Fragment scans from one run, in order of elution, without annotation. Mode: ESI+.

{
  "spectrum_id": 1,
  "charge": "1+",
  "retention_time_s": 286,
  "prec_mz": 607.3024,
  "MZ": [359.1536,482.2203,589.2910,483.2274,331.1602,271.1394,358.1461,299.1335,464.2096,607.3017,152.0680,346.1855,110.0581,164.0674,343.1597,330.1527,269.1234,333.1794,270.1314,180.0989,465.2166,211.1196,166.0836,198.1118,120.0786,226.1066,253.1290,135.0657,406.2039,108.0788,301.1490,313.1485,136.0735,197.1041,348.2014,341.1446],
  "y": [100,25,25,22,21,21,18,13,12,12,10,10,8,7,7,6,6,6,5,5,5,5,5,5,4,4,4,4,4,4,3,3,3,3,3,3]
}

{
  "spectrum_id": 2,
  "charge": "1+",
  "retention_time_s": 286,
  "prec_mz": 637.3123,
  "MZ": [148.0731,166.0834,319.1594,194.0778,301.1492,273.1546,134.0578,176.0674,106.0633,124.0735,291.1651,132.0784,135.0656,136.0733,149.0810,231.1449,259.1394,178.0826,150.0885,120.0787,126.0891,283.1389,108.0788,177.0752,107.0710,138.0887],
  "y": [100,79,77,48,29,16,8,7,7,7,5,4,4,4,4,3,2,2,2,2,1,1,1,1,1,1]
}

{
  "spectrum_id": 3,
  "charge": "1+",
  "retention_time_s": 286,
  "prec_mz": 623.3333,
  "MZ": [466.2254,591.3070,299.1337,467.2332,344.1669,348.2005,343.1592,468.2408,394.2052,285.1544,438.1945,271.1027,335.1933,301.1496,180.0988,211.1193,271.1386,257.1242,152.0679,225.1345,285.1183,136.0736,108.0788,164.0676,452.2091,255.1079,303.1655,283.1381,178.0832,333.1773,229.1291,319.1621,623.3395,406.2050,306.1549,334.1859],
  "y": [100,90,21,18,16,15,15,13,12,11,10,9,9,8,8,7,6,5,4,4,4,4,4,4,4,4,3,3,3,3,3,3,3,3,3,3]
}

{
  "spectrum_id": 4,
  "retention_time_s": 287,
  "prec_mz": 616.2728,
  "MZ": [126.0198,464.2601,463.2618,465.2614,128.0156,462.2587,136.0734,482.2702,483.2719,338.2497,120.0789,337.2460,481.2726,500.2816,70.0639,209.1289,501.2809,499.2827,72.0796,199.1448,227.1389,480.2691,207.1090,320.2393,159.1145,107.0837,319.2365,105.0681,235.1033,95.0840,210.1323,119.0836,81.0685,213.1604,133.0989,157.0984],
  "y": [100,81,66,62,55,51,49,45,41,40,36,36,34,33,29,28,27,26,26,24,24,24,23,23,22,21,21,20,20,18,18,18,17,16,16,16]
}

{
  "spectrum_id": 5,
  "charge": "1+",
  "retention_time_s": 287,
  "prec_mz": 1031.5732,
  "MZ": [126.0198,480.2693,462.2591,337.2464,159.1141,498.2796,161.1297,147.1142,105.0682,119.0836,81.0685,199.1445,133.0989,319.2363,108.0095,355.2565,145.0988,93.0684,95.0839,107.0837,208.0602,121.0992,157.0986,213.1600,185.1293,173.1296,135.1145,131.0833,209.1287,109.0994,85.0634,143.0833,516.2885,171.1140,175.1449,149.1299],
  "y": [100,98,47,19,16,16,13,11,10,10,9,9,9,9,8,8,8,8,7,7,7,6,6,6,6,6,6,6,5,5,5,5,5,4,4,4]
}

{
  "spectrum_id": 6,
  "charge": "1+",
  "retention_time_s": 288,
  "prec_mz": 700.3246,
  "MZ": [700.3227,225.1346,283.1391,451.1678,271.1394,450.1615,212.1268,378.1411,284.1452,285.1541,575.2400,325.1486,299.1700,265.1288,211.1191,452.1614,180.0988,326.1558,226.1382,136.0735,224.1260,408.1517,132.0783,576.2493,301.1492,267.1440,239.1505,164.0677,392.1562,253.1288,108.0791,152.0684,134.0943,266.1328,70.0640,86.0947],
  "y": [100,43,24,23,22,17,14,12,11,10,9,9,8,8,8,7,7,6,5,5,5,4,4,4,4,4,4,3,3,3,3,3,3,3,3,2]
}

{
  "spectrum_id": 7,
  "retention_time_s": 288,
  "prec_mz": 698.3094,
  "MZ": [698.3089,450.1612,283.1390,225.1345,265.1287,325.1486,573.2265,284.1465,224.1267,301.1495,136.0735,211.1192,164.0677,408.1525,307.1391,574.2357,180.0988,263.1499,279.1443,390.1407,297.1544,271.1385,299.1334,410.1673,303.1645,176.0676,108.0790,162.0886,281.1230,348.2014,255.1447,122.0941,152.0682,132.0785,406.1294,237.1342],
  "y": [100,74,40,39,16,16,15,11,9,9,8,6,6,6,6,5,5,5,4,4,4,4,4,3,3,3,3,3,3,3,3,3,3,3,2,2]
}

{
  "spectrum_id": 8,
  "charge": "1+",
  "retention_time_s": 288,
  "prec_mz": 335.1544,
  "MZ": [257.1238,303.1286,285.1182,229.1294,243.1084,212.1035,215.0771,228.0852,229.0952,242.0994,259.1387,214.1193,210.1085,138.0890,201.1355,215.1141,240.0976,122.0578,227.0774,67.0531,187.0827,200.0892,201.0978,184.1088,213.0607,189.0990,166.0832,81.0683,173.0677,180.0987,200.1053,148.0730,239.1139,227.1145,255.1075,124.0739],
  "y": [100,89,60,26,18,8,7,6,5,5,4,4,3,3,3,3,3,3,3,2,2,2,2,2,2,2,2,2,2,2,1,1,1,1,1,1]
}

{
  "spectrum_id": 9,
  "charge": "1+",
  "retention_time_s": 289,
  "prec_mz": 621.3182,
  "MZ": [373.1689,589.2912,346.1848,464.2095,299.1336,497.2430,496.2353,333.1775,358.1456,465.2176,348.2003,406.2048,357.1381,303.1293,271.1393,297.1190,257.1236,164.0677,210.1092,225.0985,136.0735,211.1192,226.1059,135.0656,240.1212,239.1141,392.1896,318.1536,270.1312,466.2238,194.0779,285.1183,621.3188,269.1236,405.1981,120.0787],
  "y": [100,49,29,28,24,20,17,16,14,12,9,8,7,6,6,6,6,5,5,5,5,5,4,4,4,4,4,4,3,3,3,3,3,3,3,3]
}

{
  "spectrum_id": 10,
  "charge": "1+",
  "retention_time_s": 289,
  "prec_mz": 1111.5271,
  "MZ": [462.2589,480.2693,126.0198,498.2794,337.2465,319.2365,209.1289,227.1391,159.1141,208.0603,344.1653,199.1447,185.1292,157.0986,145.0987,105.0682,107.0836,213.1600,81.0685,119.0836,171.1136,133.0992,345.1695,594.3251,95.0839,183.1137,143.0832,121.0993,227.1737,225.1597,147.1143,211.1444,343.1584,161.1297,93.0682,516.2909],
  "y": [100,76,68,37,31,21,21,18,14,14,13,12,11,10,10,10,10,10,10,9,9,8,8,8,8,7,7,7,7,7,6,6,6,6,6,6]
}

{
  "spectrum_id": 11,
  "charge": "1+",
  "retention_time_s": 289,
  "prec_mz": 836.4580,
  "MZ": [321.1752,108.0790,150.0889,168.0991,178.0832,126.0892,303.1652,136.0735,83.0841,196.0936,275.1706,55.0536,148.0731,319.1593,166.0835,293.1814,194.0782,320.1627,233.1602,261.1547,134.0942,70.0640,149.0772,167.0866,301.1498,122.0944,195.0817,126.0196,285.1546,303.1306,124.0734,120.0783],
  "y": [100,50,44,41,25,22,20,20,17,14,14,9,8,6,6,5,4,4,3,3,3,2,2,2,2,2,2,1,1,1,1,1]
}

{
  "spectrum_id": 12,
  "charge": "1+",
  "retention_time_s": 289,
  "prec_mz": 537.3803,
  "MZ": [84.0794,537.3806,130.0841,501.3605,519.3705,147.1104,128.0157,129.1001,483.2715,95.0839,484.2742,159.1140,56.0488,105.0681,81.0685,93.0684,85.0632,119.0835,126.0196,465.2608,466.2647,161.1306,145.0989,67.0532,107.0837,121.0992,483.3486,337.2458,133.0991,173.1294,171.1142,131.0836,130.0479,143.0832,79.0529,86.0951],
  "y": [100,54,17,11,9,8,5,4,3,3,3,2,2,2,2,2,2,2,2,2,2,2,2,2,2,2,1,1,1,1,1,1,1,1,1,1]
}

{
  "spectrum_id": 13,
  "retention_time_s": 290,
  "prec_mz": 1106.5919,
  "MZ": [343.1591,591.3069,164.0679,136.0734,466.2261,180.0988,225.1344,126.0199,211.1196,283.1388,344.1651,480.2693,467.2321,462.2594,269.1231,593.3217,337.2463,70.0639,285.1555],
  "y": [100,63,15,10,5,5,5,4,4,3,3,2,2,2,2,1,1,1,1]
}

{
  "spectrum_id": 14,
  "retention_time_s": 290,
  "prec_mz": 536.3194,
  "MZ": [128.0157,482.2704,126.0199,483.2720,464.2604,465.2613,159.1142,338.2504,105.0682,81.0686,119.0836,161.1302,337.2459,147.1148,107.0837,133.0988,93.0684,95.0839,84.0793,160.1176,145.0991,320.2402,127.0240,500.2825,339.2535,85.0633,67.0533,121.0992,481.2723,501.2822,157.0988,131.0835,135.1148,162.1331,109.0993,356.2580],
  "y": [100,80,71,71,46,41,20,19,18,18,16,16,15,15,15,14,14,14,13,12,12,11,11,11,10,10,10,9,9,9,9,9,9,9,8,8]
}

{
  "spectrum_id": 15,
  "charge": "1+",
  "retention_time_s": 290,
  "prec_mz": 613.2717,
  "MZ": [462.2593,480.2693,126.0199,498.2797,337.2466,209.1290,319.2365,516.2895,227.1395,199.1447,208.0602,159.1142,157.0987,213.1606,119.0835,107.0837,105.0680,133.0989,145.0989,227.1752,183.1140,171.1142,185.1292,81.0685,147.1143,211.1445,143.0836,131.0834,95.0840,93.0684,225.1609,533.3170,223.1438,241.1913,109.0995,197.1292],
  "y": [100,63,62,40,36,21,19,19,16,14,12,12,10,10,9,9,9,9,8,8,8,7,7,7,6,6,6,6,6,6,5,5,4,4,4,4]
}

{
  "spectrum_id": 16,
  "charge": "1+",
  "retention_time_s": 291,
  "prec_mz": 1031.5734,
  "MZ": [480.2691,126.0198,462.2591,337.2463,159.1142,161.1297,105.0681,147.1142,498.2787,119.0835,133.0990,319.2371,145.0987,355.2568,107.0837,199.1446,93.0683,81.0685,95.0839,108.0096,208.0603,121.0991,213.1599,185.1293,173.1296,157.0988,135.1145,131.0833,209.1288,175.1452,67.0532,109.0994,175.1089,171.1139,177.1244,143.0831],
  "y": [100,92,37,18,15,10,10,10,10,9,8,8,8,8,8,8,7,7,7,6,6,6,6,6,6,6,5,5,5,4,4,4,4,4,4,3]
}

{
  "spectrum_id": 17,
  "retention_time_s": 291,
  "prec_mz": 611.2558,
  "MZ": [478.2540,126.0199,514.2746,335.2310,460.2433,496.2640,208.0604,227.1392,531.3015,317.2202,157.0986,353.2411,235.1441,253.1539,209.1290,185.1291,197.1292,199.1449,183.1138,225.1597,211.1448,119.0837,169.0983,55.0536,143.0831,95.0838,145.0987,171.1142,159.1142,243.1694,133.0989,93.0682,108.0095,81.0685,229.1545,223.1442],
  "y": [100,70,59,47,40,27,19,19,18,17,13,12,11,10,10,9,9,9,9,8,7,7,7,6,6,6,6,6,6,5,5,5,5,5,5,5]
}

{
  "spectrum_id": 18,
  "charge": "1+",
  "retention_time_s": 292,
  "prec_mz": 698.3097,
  "MZ": [698.3097,450.1614,225.1347,283.1391,325.1492,265.1288,573.2271,284.1472,301.1498,224.1272,211.1194,136.0736,408.1511,574.2374,164.0679,390.1442,307.1385,297.1535,299.1341,279.1450,162.0886,180.0992,303.1657,410.1676,176.0676,152.0681,108.0791,255.1452,263.1497,271.1388,281.1245,160.0731,237.1356,132.0788,257.1608,680.2983],
  "y": [100,62,35,33,14,12,12,9,8,8,6,6,6,6,4,4,3,3,3,3,3,3,3,3,3,3,2,2,2,2,2,2,2,2,2,2]
}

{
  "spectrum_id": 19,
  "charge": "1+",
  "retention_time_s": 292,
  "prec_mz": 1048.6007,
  "MZ": [126.0199,480.2694,462.2590,337.2466,498.2791,159.1143,161.1297,147.1143,319.2362,355.2564,105.0682,107.0837,516.2895,145.0987,95.0840,119.0837,81.0686,93.0684,108.0095,199.1444,173.1295,133.0991,121.0993,208.0601,185.1297,131.0835,213.1602,157.0983,109.0995,175.1452,211.1448,91.0526,85.0634,67.0532,177.1250,70.0640],
  "y": [100,98,31,19,17,14,12,10,9,8,8,7,7,7,7,7,7,7,7,6,6,6,6,6,6,5,5,5,5,4,4,4,4,4,3,3]
}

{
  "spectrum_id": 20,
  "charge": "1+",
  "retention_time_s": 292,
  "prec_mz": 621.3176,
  "MZ": [373.1691,589.2921,464.2100,346.1852,137.0575,497.2437,299.1339,465.2179,496.2364,333.1776,358.1460,348.2011,406.2064,297.1186,621.3181,357.1382,271.1385,164.0679,225.0980,392.1891,136.0734,210.1089,138.0610,332.1704,211.1194,240.1213,270.1312,405.1982,269.1241,318.1545,135.0657,226.1061,466.2264,239.1142,120.0787,285.1190],
  "y": [100,45,27,22,21,18,17,15,14,13,13,10,8,5,5,5,5,4,4,4,4,4,4,4,4,3,3,3,3,3,3,3,3,3,3,3]
}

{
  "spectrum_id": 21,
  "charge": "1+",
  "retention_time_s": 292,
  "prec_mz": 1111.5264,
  "MZ": [462.2593,126.0199,480.2695,498.2800,337.2461,344.1655,319.2365,209.1289,227.1391,345.1696,208.0603,199.1447,594.3256,159.1143,107.0839,105.0681,593.3234,157.0986,595.3295,213.1597,119.0835,145.0988,343.1594,81.0685,185.1293,95.0840,183.1136,171.1140,227.1745,93.0684,147.1143,131.0832,133.0993,211.1447,55.0536,143.0835],
  "y": [100,77,74,37,35,23,22,22,17,14,14,14,14,14,12,12,12,12,12,11,11,11,10,10,9,9,9,8,8,7,7,7,7,7,6,6]
}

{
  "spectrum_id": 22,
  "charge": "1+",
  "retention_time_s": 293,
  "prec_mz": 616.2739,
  "MZ": [126.0199,464.2609,465.2620,463.2625,128.0157,462.2596,482.2720,483.2726,337.2467,481.2729,338.2502,480.2690,209.1292,500.2841,501.2820,227.1393,320.2403,105.0683,159.1149,107.0838,499.2844,199.1455,210.1320,518.2930,319.2365,145.0989,498.2791,185.1298,157.0988,95.0840,213.1614,119.0837,81.0687,208.0605,519.2922,93.0685],
  "y": [100,89,70,58,57,52,47,40,40,39,38,31,30,27,26,26,24,22,21,21,21,20,20,19,19,18,18,17,17,17,16,16,16,16,15,15]
}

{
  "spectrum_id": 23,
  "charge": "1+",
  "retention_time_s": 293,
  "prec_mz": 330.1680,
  "MZ": [107.0839,205.1554,149.1302,121.0993,95.0840,93.0685,109.0995,126.0200,81.0685,330.1675,187.1450,177.1606,69.0689,67.0532,163.1092,105.0684,55.0536,147.1143,208.0608,79.0529,149.0938,91.0526,135.1149,145.0989,119.0838,133.0991,83.0842,99.0788,97.0632,70.0276,111.0789,97.0995,109.0630,274.1058,57.0693,69.0325],
  "y": [100,88,67,57,45,42,37,36,29,28,24,23,19,19,17,16,16,16,16,15,15,14,13,13,11,11,8,8,7,7,6,6,5,5,5,5]
}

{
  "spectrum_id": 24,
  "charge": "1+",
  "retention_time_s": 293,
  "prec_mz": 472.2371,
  "MZ": [180.0990,347.1542,303.1656,124.0739,472.2378,168.0629,138.0892,108.0426,86.0949,120.0790,121.0867,136.1097,150.0522,162.0882,134.0943,140.0685],
  "y": [100,29,21,12,9,7,6,5,5,4,3,2,1,1,1,1]
}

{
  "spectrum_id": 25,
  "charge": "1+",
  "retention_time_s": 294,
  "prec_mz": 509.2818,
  "MZ": [509.2806,85.0271,126.0200,384.2679,60.0800,95.0840,144.0997,259.1859,121.0995,177.1614,81.0685,67.0530,348.1783,93.0683,69.0689,108.0097,83.0842,195.1715,97.0996,107.0838,55.0536,187.1448,330.1678,109.0993,383.2828,135.1145,57.0329,162.1096,58.0645,240.1918,180.0996,139.1095,79.0529,97.0632,299.0502,125.0939],
  "y": [100,97,32,16,16,8,8,7,5,5,5,4,4,4,4,3,3,3,3,3,3,3,3,2,2,2,2,2,2,2,2,2,2,2,2,2]
}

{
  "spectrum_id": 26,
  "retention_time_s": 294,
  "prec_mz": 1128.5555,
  "MZ": [462.2590,126.0199,498.2796,480.2694,337.2464,516.2900,319.2365,209.1289,227.1392,533.3160,208.0602,199.1446,159.1142,157.0987,213.1601,107.0838,185.1292,145.0986,95.0840,105.0681,227.1744,119.0836,81.0685,183.1137,171.1140,131.0835,147.1143,211.1443,133.0991,93.0683,225.1602,109.0993,173.1297,121.0993,143.0833,241.1903],
  "y": [100,84,79,68,46,29,27,27,22,20,19,17,16,14,13,13,11,11,10,10,10,10,9,9,9,9,9,8,8,8,6,6,6,6,6,6]
}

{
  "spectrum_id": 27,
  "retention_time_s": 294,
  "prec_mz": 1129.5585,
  "MZ": [126.0199,462.2593,480.2694,498.2798,337.2465,463.2623,499.2834,481.2731,209.1288,319.2363,516.2905,227.1392,208.0601,159.1142,338.2504,533.3159,199.1448,157.0985,107.0838,105.0682,213.1602,517.2942,185.1295,133.0991,81.0685,95.0840,145.0986,227.1744,119.0837,70.0640,320.2403,171.1137,211.1441,93.0683,131.0834,147.1142],
  "y": [100,84,66,63,47,41,28,28,25,24,21,21,19,17,17,16,16,13,13,13,12,11,11,11,11,11,11,10,9,9,9,9,8,8,8,8]
}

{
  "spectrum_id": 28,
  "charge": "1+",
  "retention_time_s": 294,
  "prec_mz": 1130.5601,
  "MZ": [126.0199,462.2589,463.2619,498.2803,480.2694,337.2465,499.2835,481.2727,319.2365,209.1289,338.2504,464.2604,70.0640,199.1448,227.1396,516.2908,159.1142,157.0990,105.0682,500.2805,208.0603,482.2691,119.0836,533.3184,107.0837,320.2397,81.0686,185.1294,133.0991,86.0949,145.0992,95.0839,517.2946,128.0156,213.1605,210.1321],
  "y": [100,65,49,48,44,40,36,27,24,24,23,21,21,20,20,19,18,16,16,15,15,13,13,13,12,12,12,12,11,11,11,11,11,10,10,9]
}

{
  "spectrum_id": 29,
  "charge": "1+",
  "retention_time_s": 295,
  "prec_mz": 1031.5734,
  "MZ": [126.0199,480.2693,462.2589,337.2465,159.1141,498.2793,161.1298,105.0682,147.1143,133.0990,319.2365,81.0685,355.2569,145.0988,119.0835,108.0096,199.1446,173.1298,93.0683,95.0839,121.0993,107.0836,131.0835,185.1295,213.1600,208.0599,209.1287,85.0633,109.0994,171.1139,135.1145,143.0830,67.0531,157.0982,175.1451,197.1290],
  "y": [100,100,37,18,15,14,11,10,9,9,9,9,8,8,8,7,7,7,6,6,6,6,6,5,5,4,4,4,4,4,4,4,4,4,3,3]
}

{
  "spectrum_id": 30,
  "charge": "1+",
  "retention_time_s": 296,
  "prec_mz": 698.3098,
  "MZ": [698.3092,450.1615,225.1348,283.1392,325.1487,265.1285,573.2264,224.1261,284.1468,211.1189,136.0735,301.1503,408.1503,307.1389,574.2352,410.1682,164.0678,86.0949,279.1440,297.1558,390.1402,299.1347,271.1397,120.0789,303.1657,263.1500,176.0680,237.1342,108.0787,180.0986,223.1187,348.2008,160.0729,70.0640,132.0786,251.1130],
  "y": [100,70,39,37,15,14,13,10,9,8,8,7,6,5,5,5,5,4,4,4,4,4,4,4,3,3,3,3,3,3,3,3,3,2,2,2]
}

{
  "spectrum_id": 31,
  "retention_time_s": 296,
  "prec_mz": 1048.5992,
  "MZ": [126.0198,480.2693,462.2589,337.2462,70.0640,498.2793,159.1141,147.1144,161.1297,319.2370,199.1446,355.2572,105.0682,86.0949,95.0839,108.0096,119.0836,145.0986,516.2857,208.0607,84.0795,133.0988,107.0837,81.0685,173.1295,185.1294,93.0684,213.1606,110.0695,121.0993,85.0633,209.1296,131.0836,157.0986,175.1451,109.0994],
  "y": [100,89,32,23,17,16,15,11,10,9,9,8,8,8,7,7,7,7,7,7,7,7,6,6,6,6,6,6,5,5,5,5,5,5,4,4]
}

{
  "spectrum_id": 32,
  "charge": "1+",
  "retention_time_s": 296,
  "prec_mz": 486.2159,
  "MZ": [349.1330,138.0891,192.0987,486.2148,164.1043,345.1385,168.0627,182.0782,95.0840,295.1234,108.0426,124.0738,303.1649,164.0677,67.0531,468.2029,75.0251,289.1157,122.0578,150.0525,271.1033,244.0920,123.0784,93.0682,123.0657,450.1926,440.2123,180.0994,140.0679,162.0884,174.0881,226.0831,243.1086,136.0734,70.0640,138.0530],
  "y": [100,91,89,86,69,65,43,43,40,33,32,30,22,17,15,14,11,11,9,8,8,8,8,8,7,7,7,6,6,6,6,6,6,6,5,5]
}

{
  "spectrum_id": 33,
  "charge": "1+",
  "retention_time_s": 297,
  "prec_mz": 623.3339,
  "MZ": [591.3068,466.2252,299.1339,467.2332,344.1669,468.2419,373.1685,343.1591,211.1193,348.2002,438.1930,394.2057,335.1940,285.1550,301.1490,271.1053,271.1360,136.0735,374.1730,590.2950,137.0573,164.0675,180.0990,333.1770,108.0791,334.1830,499.2638,498.2529,255.1091,358.1434,346.1854,285.1183,152.0679,406.2050,270.1311,225.1355],
  "y": [100,96,39,16,15,15,14,14,10,8,8,7,7,7,7,6,6,5,5,5,5,5,5,4,4,4,4,4,4,4,4,4,3,3,3,3]
}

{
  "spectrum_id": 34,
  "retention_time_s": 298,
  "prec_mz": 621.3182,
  "MZ": [373.1689,589.2916,346.1848,464.2101,333.1772,299.1337,465.2175,497.2430,348.2016,496.2352,406.2064,358.1457,137.0576,357.1377,164.0679,318.1563,392.1885,271.1405,466.2246,211.1193,621.3152,225.0980,135.0654,301.1498,297.1178,210.1085,405.1964,226.1052,240.1209,239.1137,194.0782,180.0987,285.1187,332.1708,120.0788,136.0737],
  "y": [100,90,49,48,27,26,23,18,17,16,14,13,9,7,7,6,6,6,6,6,6,6,6,6,6,5,5,5,4,4,4,4,4,4,3,3]
}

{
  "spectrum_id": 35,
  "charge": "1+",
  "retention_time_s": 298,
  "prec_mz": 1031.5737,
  "MZ": [126.0198,480.2691,462.2590,337.2464,159.1141,498.2794,161.1297,105.0681,147.1143,119.0836,199.1445,319.2362,70.0640,107.0837,145.0986,108.0096,133.0988,208.0602,95.0838,81.0685,355.2565,185.1293,93.0682,157.0985,173.1296,131.0835,213.1597,121.0990,91.0527,135.1146,209.1287,109.0993,143.0830,171.1136,84.0793,67.0532],
  "y": [100,89,43,16,15,14,11,9,9,9,9,8,8,8,7,7,7,7,7,7,7,6,6,6,6,5,5,5,5,5,5,4,4,4,4,4]
}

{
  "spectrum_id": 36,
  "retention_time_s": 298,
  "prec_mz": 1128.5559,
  "MZ": [462.2590,126.0199,498.2795,480.2695,337.2463,209.1289,516.2899,319.2366,227.1390,533.3164,159.1140,208.0599,199.1446,213.1601,107.0837,70.0639,119.0835,105.0683,157.0987,81.0685,185.1291,133.0990,145.0987,95.0837,147.1145,93.0683,171.1140,86.0948,227.1740,225.1593,131.0836,183.1139,211.1452,84.0794,55.0536,109.0993],
  "y": [100,96,70,64,53,26,26,25,23,20,17,17,16,14,13,13,13,12,11,11,10,10,10,9,9,8,8,8,8,8,8,8,7,7,7,6]
}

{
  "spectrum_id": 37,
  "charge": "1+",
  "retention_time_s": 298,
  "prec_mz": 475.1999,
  "MZ": [329.1437,301.1494,241.1293,273.1544,475.2015,269.1245,283.1396,285.1545,227.1140,242.1365,214.1428,122.0584,255.1447,164.0681,146.0574,213.0986,259.1396,148.0732,256.1166,162.0888,457.1910,86.0949,120.0789,138.0889,228.1219,241.0926,206.0778,213.1342,199.1195,229.1290,180.0989,227.1501,273.1236,118.0629,124.0738,266.1130],
  "y": [100,78,13,13,7,6,6,6,5,5,5,4,4,4,3,3,3,3,3,2,2,2,2,2,2,2,2,2,2,2,2,2,2,2,1,1]
}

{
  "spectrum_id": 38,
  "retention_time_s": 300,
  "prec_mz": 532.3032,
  "MZ": [126.0198,478.2537,479.2569,497.2669,496.2642,460.2432,335.2311,353.2408,208.0603,108.0095,354.2440,95.0839,515.2780,336.2343,119.0836,133.0991,81.0684,107.0836,159.1142,514.2749,145.0985,105.0681,157.0984,461.2464,147.1144,93.0683,131.0832,211.1444,197.1289,85.0634,169.0983,55.0536,171.1135,199.1445,109.0993,227.1387],
  "y": [100,42,33,19,16,13,12,9,8,7,7,6,6,6,6,5,5,5,5,5,5,5,5,4,4,4,4,4,4,3,3,3,3,3,3,3]
}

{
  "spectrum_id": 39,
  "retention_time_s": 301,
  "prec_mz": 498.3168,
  "MZ": [126.0198,462.2510,108.0459,337.2461,480.2621,434.3184,159.1140,398.2981,95.0839,81.0685,105.0681,107.0837,416.3082,319.2362,145.0986,119.0834,93.0683,133.0989,199.1446,213.1600,157.0987,147.1143,355.2560,121.0991,209.1289,161.1298,208.0601,131.0833,67.0531,185.1291,108.0096,109.0993,173.1292,171.1136,91.0526,85.0632],
  "y": [100,41,31,30,28,25,17,15,15,13,13,13,12,11,11,11,11,11,10,10,9,9,9,9,9,8,8,7,7,7,7,6,6,6,6,5]
}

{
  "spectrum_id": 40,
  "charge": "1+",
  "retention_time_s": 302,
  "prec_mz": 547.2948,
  "MZ": [512.2586,387.2458,126.0198,95.0839,93.0683,107.0837,105.0681,81.0685,145.0988,147.1141,159.1143,119.0836,109.0994,133.0989,121.0991,67.0531,108.0097,131.0834,298.1621,494.2423,143.0835,199.1453,157.0986,91.0528,323.2306,185.1293,161.1296,110.0693,171.1140,135.1144,55.0535,79.0527,173.1291,208.0605,163.1088,295.2362],
  "y": [100,50,48,15,12,9,9,8,8,8,7,6,6,6,5,5,5,4,4,4,4,4,4,3,3,3,3,3,3,3,3,3,3,3,3,3]
}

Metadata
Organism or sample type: Mus musculus
MS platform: Q Exactive
Dataset: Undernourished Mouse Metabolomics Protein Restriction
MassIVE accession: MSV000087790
